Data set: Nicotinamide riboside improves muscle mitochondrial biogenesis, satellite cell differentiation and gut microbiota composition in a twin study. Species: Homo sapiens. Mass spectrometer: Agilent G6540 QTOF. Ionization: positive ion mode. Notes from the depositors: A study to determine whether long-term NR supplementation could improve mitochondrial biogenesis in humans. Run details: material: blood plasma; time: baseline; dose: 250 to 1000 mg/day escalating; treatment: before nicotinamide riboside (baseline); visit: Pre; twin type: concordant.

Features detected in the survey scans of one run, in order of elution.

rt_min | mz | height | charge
12.28 | 466.373 | 4.6e2 | -
12.28 | 144.138 | 4.4e2 | -
12.28 | 167.119 | 4.3e2 | -
12.28 | 382.339 | 4.0e2 | -
12.28 | 379.327 | 3.8e2 | -
12.28 | 200.127 | 3.7e2 | -
12.29 | 244.263 | 6.9e2 | -
12.29 | 152.117 | 6.8e2 | -
12.29 | 172.170 | 5.1e2 | -
12.29 | 128.107 | 4.6e2 | -
12.30 | 378.327 | 8.2e2 | -
12.30 | 672.522 | 7.2e2 | -
12.30 | 309.299 | 6.7e2 | -
12.30 | 240.198 | 5.0e2 | -
12.31 | 294.205 | 6.1e2 | -
12.31 | 208.169 | 4.7e2 | -
12.31 | 356.316 | 4.0e2 | -
12.31 | 110.061 | 3.5e2 | -
12.32 | 312.155 | 6.9e2 | -
12.32 | 344.224 | 5.0e2 | -
12.32 | 410.349 | 4.8e2 | -
12.32 | 225.123 | 4.3e2 | -
12.32 | 394.316 | 4.3e2 | -
12.32 | 267.174 | 4.2e2 | -
12.32 | 306.278 | 3.7e2 | -
12.32 | 186.149 | 3.6e2 | -
12.33 | 226.181 | 1.5e3 | -
12.33 | 213.142 | 6.7e2 | -
12.33 | 454.379 | 6.4e2 | -
12.33 | 142.096 | 3.8e2 | -
12.34 | 209.164 | 5.8e2 | -
12.34 | 572.454 | 5.3e2 | -
12.34 | 153.100 | 5.1e2 | -
12.34 | 162.066 | 4.5e2 | -
12.34 | 208.134 | 4.0e2 | -
12.34 | 210.162 | 3.9e2 | -
12.35 | 340.282 | 3.9e2 | -
12.35 | 356.189 | 3.8e2 | -
12.36 | 209.158 | 5.2e2 | -
12.36 | 149.023 | 4.9e2 | -
12.36 | 225.197 | 4.9e2 | -
12.36 | 327.203 | 4.1e2 | -
12.36 | 364.141 | 3.8e2 | -
12.36 | 172.956 | 3.7e2 | -
12.37 | 268.229 | 3.6e2 | -
12.38 | 289.293 | 8.2e2 | -
12.38 | 128.107 | 5.5e2 | -
12.38 | 204.068 | 5.1e2 | -
12.38 | 396.332 | 4.4e2 | -
12.38 | 227.212 | 4.0e2 | -
12.38 | 121.088 | 3.9e2 | -
12.39 | 601.466 | 5.0e2 | -
12.40 | 141.100 | 7.4e2 | -
12.40 | 239.173 | 5.1e2 | -
12.40 | 279.162 | 4.0e2 | -
12.41 | 156.114 | 4.4e2 | -
12.41 | 689.526 | 3.7e2 | -
12.42 | 337.326 | 6.2e2 | -
12.42 | 566.569 | 5.0e2 | -
12.42 | 208.168 | 4.8e2 | -
12.44 | 256.173 | 5.0e2 | -
12.44 | 498.400 | 4.4e2 | -
12.44 | 127.085 | 4.3e2 | -
12.45 | 454.373 | 7.9e2 | -
12.45 | 142.095 | 3.8e2 | -
12.45 | 211.089 | 3.6e2 | -
